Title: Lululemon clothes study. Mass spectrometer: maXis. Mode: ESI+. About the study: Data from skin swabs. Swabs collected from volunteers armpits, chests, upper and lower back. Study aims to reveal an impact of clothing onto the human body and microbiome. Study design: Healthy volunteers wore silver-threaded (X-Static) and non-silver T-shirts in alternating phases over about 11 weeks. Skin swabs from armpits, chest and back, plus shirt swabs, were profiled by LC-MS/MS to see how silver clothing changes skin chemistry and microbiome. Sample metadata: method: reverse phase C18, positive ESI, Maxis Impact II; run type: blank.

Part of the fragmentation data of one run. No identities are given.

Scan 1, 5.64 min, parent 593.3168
> 593.3232|100
> 591.3445|83
> 463.2699|39
> 456.2150|35
> 431.2707|37
> 407.2824|39
> 337.1073|31
> 289.1516|32
> 275.1242|66
> 267.1543|33
> 266.1700|32
> 249.1533|47
> 208.1041|31
> 101.0621|40

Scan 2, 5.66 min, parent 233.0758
> 233.0747|100
> 231.1791|17
> 223.1295|15
> 216.1321|21
> 215.0472|20
> 209.0561|20
> 199.0940|20
> 175.0366|10
> 148.0722|23
> 102.0254|15
> 95.0823|18
> 92.9437|5

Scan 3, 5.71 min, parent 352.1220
> 352.1217|100
> 319.2208|36
> 292.9326|42
> 257.1054|48
> 241.1027|37
> 228.0736|38
> 223.1025|40
> 213.1559|44
> 191.1026|44
> 171.1223|41
> 135.1164|41
> 123.0811|42
> 111.0868|40
> 105.0730|48

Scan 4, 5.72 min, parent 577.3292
> 575.3465|63
> 575.3140|97
> 575.2718|52
> 569.2413|56
> 566.8065|49
> 433.2198|56
> 351.1239|53
> 344.1815|46
> 319.1005|48
> 279.1476|92
> 275.1248|100
> 249.1534|82
> 189.1170|46
> 121.0221|65

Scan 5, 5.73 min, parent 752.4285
> 752.4382|100
> 749.4625|42
> 749.3828|49
> 563.3317|38
> 549.3297|34
> 415.2346|36
> 351.2072|34
> 333.1668|34
> 273.1042|38
> 270.0767|34
> 251.1231|36
> 245.1554|44
> 239.0882|34
> 155.1436|37

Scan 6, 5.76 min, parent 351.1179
> 351.1157|100
> 349.2407|26
> 349.1956|30
> 341.2025|25
> 335.2474|42
> 307.1754|27
> 275.0806|23
> 228.0919|29
> 193.1261|29
> 181.1168|26
> 176.9812|24
> 105.0670|24
> 95.0871|26
> 83.0486|25

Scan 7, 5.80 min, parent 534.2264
> 532.3636|43
> 531.3191|56
> 493.2555|44
> 367.2021|40
> 347.2171|60
> 325.1266|46
> 321.0851|40
> 307.1153|45
> 273.1389|54
> 239.1235|40
> 227.0587|46
> 193.0876|57
> 173.1004|42
> 149.0598|100

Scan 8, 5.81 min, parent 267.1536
> 267.1548|100
> 238.1162|25
> 233.1882|35
> 214.9220|29
> 213.0401|27
> 169.1252|22
> 167.1034|31
> 165.1296|31
> 161.1287|22
> 149.1308|21
> 113.0942|29
> 107.0833|20
> 95.0891|25
> 93.0706|24

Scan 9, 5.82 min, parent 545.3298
> 543.3306|89
> 403.1378|56
> 390.1923|76
> 378.2284|56
> 337.1048|73
> 302.1263|55
> 291.1976|65
> 261.1136|100
> 245.1139|55
> 227.1279|56
> 163.0430|60
> 149.1017|55
> 145.0420|56
> 135.0835|60

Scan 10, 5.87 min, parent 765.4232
> 765.4264|100
> 763.5279|23
> 763.4492|45
> 763.4126|20
> 762.4852|24
> 664.4603|20
> 435.1029|20
> 387.2606|20
> 360.6971|22
> 321.1714|20
> 276.1614|21
> 270.1809|22
> 269.1508|21
> 261.0771|24

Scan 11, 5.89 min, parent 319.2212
> 319.2235|100
> 317.1762|14
> 303.2299|14
> 301.2147|22
> 260.1673|12
> 245.0646|13
> 233.0479|15
> 163.0146|11
> 148.0430|13
> 139.1359|14
> 111.0763|11
> 109.1002|10
> 105.0721|14
> 85.0439|14

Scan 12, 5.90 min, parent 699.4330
> 699.4373|100
> 697.4113|20
> 697.3228|26
> 696.4295|19
> 684.3896|25
> 680.4565|20
> 511.3488|26
> 266.1437|20
> 242.1150|18
> 238.0604|19
> 227.1301|20
> 163.0769|41
> 127.0741|19
> 121.1008|28

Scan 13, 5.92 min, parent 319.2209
> 319.2238|100
> 317.1678|10
> 311.0518|12
> 301.2166|28
> 300.0244|10
> 273.1653|18
> 261.1420|12
> 246.1575|11
> 229.0858|12
> 217.1612|11
> 167.0442|13
> 161.0959|11
> 112.0800|13
> 105.0304|10

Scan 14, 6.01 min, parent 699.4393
> 699.4398|100
> 697.4212|30
> 683.4380|15
> 681.4387|12
> 679.4205|15
> 539.3086|19
> 513.2911|19
> 511.3335|16
> 507.7551|12
> 485.2499|14
> 471.2183|12
> 374.2251|12
> 227.0698|12
> 184.0980|12

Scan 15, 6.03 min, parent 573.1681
> 573.1724|100
> 553.4009|7
> 517.3358|5
> 442.1928|6
> 366.1364|8
> 365.1375|19
> 333.1986|5
> 322.2305|4
> 252.8187|5
> 233.0767|9
> 187.1341|4
> 173.1312|4
> 139.1122|4
> 121.0984|4

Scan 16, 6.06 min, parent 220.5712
> 218.0702|23
> 216.0242|17
> 215.0232|76
> 209.0642|27
> 197.0083|32
> 191.0501|18
> 191.0116|19
> 178.9985|40
> 164.0780|23
> 163.0745|17
> 161.0978|17
> 160.9933|18
> 106.0353|37
> 105.0333|100

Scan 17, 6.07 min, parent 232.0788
> 219.0294|14
> 218.0632|32
> 216.0160|11
> 215.0207|69
> 211.0703|8
> 209.0664|45
> 200.0564|8
> 197.0114|35
> 179.0004|11
> 175.0077|8
> 160.9917|25
> 158.0038|8
> 106.0358|19
> 105.0325|100

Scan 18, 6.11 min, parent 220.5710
> 218.0478|13
> 215.0219|41
> 209.0640|37
> 203.0669|15
> 202.0098|13
> 198.0141|15
> 197.0102|42
> 180.0140|19
> 179.0001|16
> 163.0777|13
> 160.9889|43
> 113.0568|14
> 106.0370|13
> 105.0335|100

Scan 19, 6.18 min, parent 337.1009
> 337.1038|100
> 331.1823|20
> 317.1990|24
> 315.1735|28
> 283.1211|17
> 251.1653|19
> 247.1355|18
> 245.0642|16
> 240.0892|16
> 228.0582|16
> 205.1208|15
> 201.1614|15
> 195.1762|23
> 166.9973|18

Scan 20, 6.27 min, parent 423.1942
> 423.1963|100
> 421.2680|13
> 401.6902|14
> 327.1934|13
> 310.8294|12
> 291.1965|19
> 274.0867|13
> 246.2191|15
> 237.1544|18
> 237.1146|20
> 225.1056|13
> 208.8253|13
> 179.1065|13
> 99.0738|13

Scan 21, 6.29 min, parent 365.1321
> 365.1343|100
> 363.2480|55
> 363.2177|21
> 286.1448|20
> 279.2607|21
> 273.0786|27
> 250.2540|29
> 239.0904|23
> 230.0776|27
> 211.0933|21
> 200.9975|22
> 189.0952|35
> 175.1310|22
> 165.0573|26

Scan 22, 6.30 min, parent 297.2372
> 297.2410|23
> 288.1831|25
> 280.2365|18
> 279.2299|100
> 198.1729|18
> 195.1317|19
> 195.1122|18
> 192.1443|18
> 159.1297|18
> 131.0856|21
> 122.1063|18
> 109.0974|23
> 101.8703|18
> 85.0622|20

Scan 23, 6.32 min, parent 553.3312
> 553.3351|100
> 551.8287|69
> 551.3342|85
> 550.3439|17
> 533.3395|23
> 496.3201|16
> 463.2473|17
> 309.6865|17
> 249.1469|16
> 244.1459|17
> 145.0130|16
> 117.0934|17
> 111.0816|21
> 107.0749|17

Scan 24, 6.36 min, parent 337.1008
> 337.1031|100
> 335.2213|14
> 328.9074|12
> 328.1927|13
> 320.1860|12
> 318.8760|18
> 297.2226|15
> 263.2393|12
> 249.0840|15
> 221.1585|13
> 213.0514|16
> 171.1198|15
> 139.0420|17
> 105.0649|14

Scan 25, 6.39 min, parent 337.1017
> 337.1056|100
> 335.2291|25
> 321.1918|24
> 319.3030|19
> 279.2347|23
> 278.2639|24
> 275.1613|20
> 207.1027|21
> 179.1096|22
> 173.1343|26
> 151.0777|21
> 148.9629|25
> 139.1101|23
> 137.0998|24

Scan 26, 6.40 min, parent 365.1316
> 365.1348|100
> 363.2529|62
> 342.6902|27
> 340.1439|27
> 333.1831|35
> 324.2040|29
> 317.1668|41
> 264.1529|31
> 255.0693|33
> 217.1668|26
> 217.1375|31
> 159.1151|32
> 119.0887|29
> 115.1171|35

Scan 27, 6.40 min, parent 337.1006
> 337.1030|100
> 335.2490|15
> 335.1834|19
> 327.6773|14
> 319.2320|14
> 275.1270|14
> 271.1512|14
> 264.1595|17
> 245.0306|15
> 215.0445|18
> 178.1356|17
> 177.0899|15
> 167.1059|17
> 85.0918|15

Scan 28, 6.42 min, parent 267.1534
> 267.1535|100
> 265.1346|30
> 252.1517|20
> 251.2292|28
> 249.2540|15
> 249.2087|27
> 249.1424|29
> 245.1117|28
> 207.0856|28
> 207.0197|12
> 195.1379|20
> 194.2015|22
> 177.1217|16
> 94.0742|22

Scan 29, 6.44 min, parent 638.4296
> 638.4307|20
> 611.3529|10
> 430.2856|11
> 392.2046|10
> 325.7046|12
> 263.0826|13
> 233.1454|11
> 231.1367|11
> 184.0734|100
> 151.0752|10
> 137.1255|9
> 135.0810|12
> 123.0371|10
> 97.1017|12

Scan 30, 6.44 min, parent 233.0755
> 233.0782|100
> 210.9232|17
> 184.1228|24
> 177.0659|19
> 155.0121|22
> 151.0703|17
> 123.0791|24
> 101.0561|16

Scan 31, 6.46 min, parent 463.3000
> 463.3025|100
> 461.2850|21
> 426.3164|21
> 416.7368|20
> 382.2079|26
> 337.2703|21
> 327.2480|23
> 262.8725|19
> 261.2123|19
> 221.1459|24
> 187.1371|24
> 177.1125|23
> 111.1141|30
> 81.0696|19

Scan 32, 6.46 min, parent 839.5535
> 837.5571|77
> 837.5088|80
> 837.4249|100
> 836.2771|86
> 651.3772|75
> 587.3502|77
> 522.8365|77
> 493.2943|80
> 349.1794|75
> 291.1970|82
> 273.1417|77
> 251.1847|77
> 175.1155|73
> 109.0976|98

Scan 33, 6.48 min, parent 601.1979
> 601.2039|100
> 599.4420|6
> 599.3677|6
> 598.8120|8
> 490.8029|7
> 479.1665|7
> 419.1429|7
> 381.0897|18
> 281.1580|7
> 239.1247|6
> 233.0779|22
> 200.1039|6
> 197.0954|6
> 127.1485|6

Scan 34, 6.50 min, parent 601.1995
> 601.2030|100
> 599.3883|6
> 599.3445|6
> 583.3260|5
> 495.1894|5
> 479.1682|17
> 416.2655|6
> 381.0990|18
> 377.2408|5
> 365.1339|6
> 261.1108|7
> 233.0804|14
> 187.0964|5
> 133.0840|7

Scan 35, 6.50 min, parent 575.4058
> 573.3935|100
> 573.3479|39
> 556.3762|39
> 555.3501|44
> 532.3052|39
> 476.4083|39
> 411.2599|44
> 371.2474|46
> 360.2323|42
> 228.1370|43
> 175.1183|42
> 167.0671|39
> 161.0350|41
> 99.0502|39

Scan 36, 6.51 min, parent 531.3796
> 531.3851|100
> 529.3599|16
> 529.3117|10
> 508.3354|11
> 282.1207|16
> 215.1349|11
> 207.1399|11
> 167.0852|10
> 165.0501|10
> 158.1043|10
> 153.0545|10
> 133.0948|10
> 129.0555|11
> 117.0546|10

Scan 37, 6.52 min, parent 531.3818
> 531.3873|100
> 529.3743|16
> 461.2268|10
> 433.7422|8
> 404.2499|8
> 384.1809|12
> 382.1227|7
> 349.2207|8
> 327.2701|9
> 309.1158|11
> 300.1829|7
> 249.1503|7
> 237.1644|7
> 231.1036|7

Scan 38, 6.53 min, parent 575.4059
> 575.4146|100
> 573.4032|9
> 573.3937|6
> 503.5652|5
> 499.3243|5
> 487.2848|5
> 477.2567|5
> 293.1718|6
> 253.1869|5
> 223.0850|5
> 198.1203|5
> 155.1064|4
> 133.0898|6
> 131.0860|5

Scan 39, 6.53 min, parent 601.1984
> 601.1982|100
> 599.4525|24
> 599.3345|20
> 479.1750|26
> 412.2329|19
> 393.1598|17
> 381.0954|41
> 361.7083|19
> 345.1391|19
> 305.1615|22
> 296.8110|21
> 233.0776|48
> 175.1000|23
> 133.0867|17

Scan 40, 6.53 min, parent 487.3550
> 487.3617|100
> 485.3415|18
> 485.2362|6
> 485.2021|6
> 484.3394|5
> 471.3410|7
> 409.7299|5
> 382.2901|6
> 353.2569|7
> 289.0875|6
> 267.1457|5
> 147.0853|6
> 145.0970|5
> 95.0842|5

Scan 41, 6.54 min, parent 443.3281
> 443.3324|100
> 441.3355|13
> 441.2357|8
> 425.3351|13
> 420.7922|8
> 353.2553|9
> 330.1911|11
> 299.2451|8
> 286.2502|9
> 263.0925|12
> 233.1364|9
> 135.1204|9
> 125.0578|9
> 99.1078|8

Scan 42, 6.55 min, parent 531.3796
> 531.3869|100
> 529.3650|17
> 512.3399|7
> 445.2188|7
> 390.2197|6
> 367.2172|7
> 341.1329|8
> 333.2816|7
> 267.1555|7
> 253.1395|7
> 206.0839|6
> 177.1095|6
> 177.0793|6
> 171.0992|7

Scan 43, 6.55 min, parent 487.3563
> 487.3604|100
> 485.3486|8
> 485.2794|5
> 443.1328|5
> 410.2219|6
> 378.3173|5
> 375.2133|6
> 355.1969|5
> 330.1550|5
> 266.2547|5
> 221.1397|6
> 191.1388|5
> 171.0862|5
> 89.0610|6

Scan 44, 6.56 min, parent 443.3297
> 443.3338|100
> 441.3171|16
> 432.7516|7
> 426.0458|7
> 419.2007|7
> 283.1828|7
> 279.2117|7
> 265.2564|10
> 254.1639|7
> 251.1693|8
> 233.0787|11
> 158.0769|7
> 125.0645|7
> 113.1090|7

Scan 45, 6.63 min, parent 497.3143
> 497.3182|100
> 495.3661|23
> 486.3302|22
> 430.9875|23
> 426.2297|25
> 369.2646|23
> 327.2081|23
> 254.1411|23
> 227.1227|23
> 141.1656|30
> 133.0871|21
> 127.0811|24
> 100.0475|23
> 99.1155|22

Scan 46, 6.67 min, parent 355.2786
> 355.2833|100
> 341.2618|8
> 334.8541|8
> 333.6599|7
> 316.1477|7
> 311.1992|7
> 291.2315|7
> 249.1567|8
> 248.0922|10
> 207.2147|8
> 199.1336|9
> 107.0854|9
> 102.0899|8
> 95.0833|7

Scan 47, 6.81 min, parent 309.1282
> 309.1303|100
> 278.2639|11
> 277.1853|9
> 268.3055|9
> 245.0648|11
> 230.8159|8
> 191.0615|11
> 169.0861|8
> 163.0936|9
> 151.1364|10
> 151.0997|8
> 123.1188|13
> 121.0943|10
> 107.0811|8

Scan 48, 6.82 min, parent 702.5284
> 702.5378|100
> 685.5177|22
> 391.1719|14
> 311.2762|11
> 299.2001|12
> 293.1783|13
> 247.1329|12
> 199.0350|13
> 184.0693|15
> 177.1131|14
> 175.1025|12
> 169.1017|15
> 133.0855|23
> 117.0934|12

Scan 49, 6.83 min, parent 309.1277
> 309.1309|100
> 307.2136|4
> 305.9966|2
> 293.2430|6
> 291.1970|5
> 247.0482|5
> 227.1603|3
> 223.0936|6
> 176.1157|4
> 172.9796|7
> 167.0284|8
> 149.0187|3
> 117.0933|8

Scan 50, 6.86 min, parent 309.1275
> 292.2689|56
> 290.9494|79
> 283.0147|49
> 282.8774|51
> 274.1930|54
> 261.2224|100
> 243.0272|59
> 242.0751|54
> 238.1161|72
> 235.0865|49
> 186.0493|97
> 177.0475|56
> 139.0750|56
> 101.0582|49

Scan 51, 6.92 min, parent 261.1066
> 261.1081|100
> 252.0376|18
> 247.0263|10
> 220.9305|21
> 218.8692|19
> 107.0872|20

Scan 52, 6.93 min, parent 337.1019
> 337.1043|100
> 335.3076|16
> 335.2427|14
> 318.3429|11
> 291.1938|17
> 277.2085|14
> 258.8618|11
> 233.1879|13
> 202.0044|15
> 193.1224|15
> 179.1043|11
> 153.0890|12
> 125.0933|17
> 107.0852|11

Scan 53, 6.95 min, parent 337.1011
> 337.1043|100
> 335.1783|9
> 292.0068|7
> 265.0666|7
> 253.1837|8
> 252.1170|8
> 231.0582|8
> 230.8645|8
> 225.0585|8
> 209.0505|7
> 193.1733|9
> 193.1187|8
> 193.0930|8
> 111.0807|9

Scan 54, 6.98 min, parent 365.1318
> 365.1360|100
> 363.3009|22
> 356.7751|20
> 338.1675|18
> 337.1612|26
> 319.1876|27
> 307.2212|17
> 286.9482|16
> 279.0953|18
> 231.0552|26
> 227.0587|24
> 197.0203|22
> 158.9771|18
> 154.9453|19

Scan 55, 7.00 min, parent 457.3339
> 455.3201|96
> 449.2695|78
> 441.3019|76
> 439.3045|73
> 438.2158|69
> 411.2302|78
> 375.2011|78
> 327.2300|82
> 275.2687|98
> 267.1692|76
> 254.0746|84
> 200.0814|76
> 193.1591|100
> 191.1109|67

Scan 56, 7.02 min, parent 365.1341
> 365.1324|100
> 363.2773|20
> 362.1849|15
> 359.6538|12
> 343.1803|14
> 339.1708|11
> 320.9130|11
> 297.1158|11
> 241.1614|23
> 227.0611|14
> 176.9650|16
> 135.1109|13
> 128.9693|16
> 93.0685|21

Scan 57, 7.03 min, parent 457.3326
> 447.2412|100
> 440.3191|86
> 299.2135|81
> 299.1116|100
> 294.1847|78
> 288.2816|89
> 275.2784|89
> 188.9065|75
> 185.1346|81
> 135.0357|78
> 111.1140|86
> 111.0805|100
> 95.0869|86
> 93.0704|89

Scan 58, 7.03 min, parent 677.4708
> 677.4803|100
> 675.4418|36
> 602.2326|20
> 599.3916|15
> 565.3647|15
> 365.1358|25
> 352.2671|16
> 287.2242|16
> 275.0208|14
> 255.1167|18
> 243.0888|14
> 231.1303|16
> 193.1258|18
> 171.1066|16

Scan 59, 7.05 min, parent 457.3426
> 448.1728|64
> 439.3463|68
> 436.2753|75
> 388.2036|75
> 309.8546|75
> 257.1822|68
> 235.0557|66
> 233.0388|64
> 228.0286|66
> 224.1241|73
> 187.0745|68
> 142.0972|100
> 123.1166|61
> 115.1085|66

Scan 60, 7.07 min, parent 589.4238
> 589.4266|100
> 587.4030|16
> 573.3340|15
> 552.2266|14
> 529.1990|16
> 522.6454|14
> 473.2923|14
> 269.2098|14
> 264.0880|16
> 253.1993|15
> 249.1814|13
> 123.0834|17
> 102.0555|14
> 95.0851|14

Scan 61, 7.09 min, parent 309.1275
> 309.1315|100
> 307.2047|6
> 300.2136|5
> 293.2787|4
> 293.2029|5
> 267.1356|5
> 237.1518|7
> 236.8759|5
> 225.1837|8
> 223.0937|5
> 176.8513|7
> 157.1167|5
> 149.1368|7
> 93.1089|5

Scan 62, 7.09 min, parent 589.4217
> 589.4265|100
> 586.3282|15
> 511.0643|14
> 337.1054|13
> 333.1757|14
> 298.1881|14
> 289.1447|13
> 275.2556|14
> 257.1726|13
> 249.1845|15
> 234.0949|14
> 179.1042|15
> 168.1086|13
> 95.0831|17

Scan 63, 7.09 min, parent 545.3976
> 545.4013|100
> 526.3789|13
> 485.2158|11
> 395.1441|12
> 307.0461|18
> 285.1122|16
> 268.1652|11
> 246.1539|14
> 233.1118|14
> 213.1676|12
> 176.1316|12
> 163.0732|13
> 123.0812|13
> 111.0869|10

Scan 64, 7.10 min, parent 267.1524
> 267.1562|100
> 249.0556|20
> 242.1522|21
> 119.9595|17
> 111.1141|29
> 97.0899|28

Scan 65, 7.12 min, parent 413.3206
> 413.3223|100
> 393.3960|24
> 391.1438|20
> 387.2034|18
> 374.7805|17
> 352.2522|22
> 314.2059|22
> 312.2814|21
> 291.0948|28
> 287.0386|19
> 235.1349|29
> 231.0183|19
> 139.0747|23
> 127.0766|23

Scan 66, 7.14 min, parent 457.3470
> 457.3501|100
> 454.9604|16
> 451.1582|15
> 448.7208|16
> 445.8022|16
> 403.1369|16
> 365.6954|17
> 325.2982|13
> 313.7790|15
> 295.2960|17
> 217.1930|14
> 176.0840|13
> 131.0721|15
> 96.0917|13

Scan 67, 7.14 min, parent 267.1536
> 267.1548|100
> 252.2019|17
> 250.9069|25
> 249.1373|20
> 231.9001|30
> 226.1499|27
> 226.1199|14
> 219.2169|17
> 166.0954|23
> 156.0674|40
> 143.1078|19
> 98.9827|27
> 93.0723|29

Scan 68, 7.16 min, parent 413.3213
> 413.3211|100
> 411.3061|69
> 380.3179|17
> 377.2599|15
> 370.7895|17
> 367.1593|22
> 328.2394|16
> 235.0281|14
> 232.1913|15
> 225.1627|20
> 219.0165|20
> 215.1026|22
> 209.1481|17
> 115.0593|17

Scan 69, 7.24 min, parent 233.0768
> 233.0793|100
> 203.1325|19
> 190.0004|15

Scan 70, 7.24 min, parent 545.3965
> 545.3991|100
> 543.3212|41
> 507.3167|31
> 434.1111|27
> 427.2918|26
> 403.2532|29
> 369.2997|25
> 337.1059|39
> 233.0815|26
> 223.1295|23
> 221.0964|27
> 219.1022|29
> 205.0757|28
> 79.0419|25

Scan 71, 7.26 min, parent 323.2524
> 323.2563|100
> 321.2851|15
> 321.2601|10
> 321.2351|14
> 308.7765|8
> 307.3050|18
> 307.0572|12
> 306.7362|7
> 277.2195|13
> 251.1190|11
> 235.1234|12
> 205.0903|18
> 168.1348|8
> 129.0919|20

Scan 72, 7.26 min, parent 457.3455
> 455.3534|76
> 440.3496|76
> 439.3556|88
> 390.2553|74
> 363.2517|85
> 351.2261|82
> 330.1444|100
> 292.1499|97
> 227.1248|76
> 205.2015|97
> 203.0335|79
> 189.1590|76
> 173.1293|76
> 99.0781|97

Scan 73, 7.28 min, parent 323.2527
> 323.2553|100
> 321.2775|11
> 301.1772|16
> 290.0362|13
> 277.2065|16
> 250.2263|13
> 179.1523|13
> 176.1133|13
> 175.1420|11
> 171.1407|14
> 169.0603|14
> 149.1380|17
> 149.0577|12
> 123.0990|16

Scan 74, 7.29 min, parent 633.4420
> 631.4267|100
> 589.4441|55
> 475.2920|57
> 440.3950|57
> 419.3063|61
> 415.2586|55
> 348.2165|63
> 341.0848|76
> 337.1049|92
> 337.0727|57
> 321.2275|61
> 261.0548|53
> 223.0938|71
> 170.1106|55

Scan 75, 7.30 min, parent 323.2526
> 323.2556|100
> 321.2438|16
> 307.2659|30
> 307.1961|21
> 289.1310|16
> 277.2188|17
> 277.1320|12
> 261.8210|11
> 242.0809|13
> 167.1520|20
> 163.1062|10
> 155.0293|17
> 133.9768|20
> 111.1183|14

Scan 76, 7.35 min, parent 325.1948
> 325.1985|100
> 308.9052|17
> 264.2788|19
> 256.1451|15
> 249.1404|14
> 238.9399|5
> 192.1833|19
> 177.1664|19

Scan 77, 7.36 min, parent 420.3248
> 418.8247|20
> 418.2991|17
> 403.3448|17
> 403.2866|18
> 365.2727|18
> 314.1318|18
> 255.0881|17
> 253.1928|16
> 247.1734|15
> 219.2080|18
> 185.8751|18
> 173.1498|16
> 172.1429|19
> 171.1378|100

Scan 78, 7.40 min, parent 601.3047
> 601.3097|100
> 545.2540|9
> 527.2358|14
> 502.2389|7
> 501.2546|7
> 443.1860|7
> 438.3707|7
> 398.0993|7
> 316.0626|7
> 315.0950|12
> 305.2311|6
> 287.0797|6
> 241.0258|10
> 191.1443|8

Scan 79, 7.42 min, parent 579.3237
> 579.3307|46
> 577.4008|29
> 577.3639|38
> 523.2651|76
> 505.2581|49
> 449.1924|41
> 405.7011|32
> 375.1095|26
> 337.1029|25
> 319.0498|28
> 262.9941|100
> 237.0552|27
> 216.9847|25
> 180.9908|37

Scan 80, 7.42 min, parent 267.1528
> 267.1559|100
> 250.8666|16
> 181.1037|15
> 167.0598|12

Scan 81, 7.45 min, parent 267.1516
> 265.2543|48
> 251.2321|100
> 249.1436|87
> 233.1361|87
> 220.1232|65
> 191.9019|71
> 186.9710|42
> 177.1639|65
> 163.1469|74
> 107.0831|74

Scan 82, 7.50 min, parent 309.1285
> 309.1307|100
> 307.1964|5
> 291.1632|6
> 290.1888|7
> 275.2094|6
> 258.8618|4
> 238.1343|4
> 237.8793|6
> 237.1059|6
> 235.0955|7
> 169.1276|9
> 151.0752|7
> 151.0581|6
> 85.1046|8

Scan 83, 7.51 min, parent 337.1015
> 337.1048|100
> 335.2548|4
> 321.2812|6
> 320.1970|8
> 319.2569|9
> 309.9075|6
> 303.2649|4
> 277.2285|8
> 265.1541|7
> 218.7840|8
> 153.1310|10
> 151.1047|7

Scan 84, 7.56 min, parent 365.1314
> 363.2850|100
> 354.2099|80
> 344.6873|70
> 322.9535|60
> 308.3036|20
> 305.1437|50
> 265.1537|83
> 251.1373|77
> 245.0677|93
> 240.2346|77
> 229.1607|70
> 178.0397|20

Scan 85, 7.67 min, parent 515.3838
> 513.3852|59
> 497.1852|48
> 496.3374|67
> 492.8475|100
> 449.1849|50
> 369.1462|59
> 317.2243|57
> 265.0985|43
> 261.1317|61
> 231.1213|78
> 214.1165|57
> 191.1549|46
> 173.1157|80
> 97.0663|61

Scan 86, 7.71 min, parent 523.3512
> 523.3582|100
> 521.3732|18
> 521.3354|31
> 505.3489|11
> 415.7005|14
> 404.2371|16
> 327.2010|12
> 313.2663|14
> 267.1172|21
> 249.0806|10
> 215.1229|9
> 207.2113|9
> 177.0789|10
> 157.1016|11

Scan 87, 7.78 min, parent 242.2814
> 242.2848|100
> 242.2480|21
> 242.1085|17
> 241.1458|16
> 241.1030|49

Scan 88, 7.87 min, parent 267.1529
> 267.1548|100
> 251.1687|15
> 250.7176|5
> 249.1497|15
> 204.8844|16
> 177.0975|21

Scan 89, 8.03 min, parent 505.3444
> 505.3488|100
> 503.3857|17
> 503.3320|16
> 503.2903|32
> 492.2951|20
> 487.2971|25
> 481.3237|26
> 469.4095|22
> 249.1530|18
> 238.0726|20
> 221.0785|18
> 157.0867|19
> 147.0415|29
> 97.0643|16

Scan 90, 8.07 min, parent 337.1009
> 335.2219|58
> 335.1818|44
> 335.0834|42
> 321.2811|75
> 278.1709|64
> 251.1218|39
> 247.0047|72
> 200.8541|100

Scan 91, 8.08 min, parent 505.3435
> 505.3505|100
> 503.2787|15
> 499.2439|20
> 486.3222|13
> 471.2759|15
> 453.7809|13
> 423.2672|15
> 309.1472|12
> 267.1488|16
> 203.1780|18
> 195.1350|14
> 157.0469|20
> 154.0960|13
> 125.1022|19
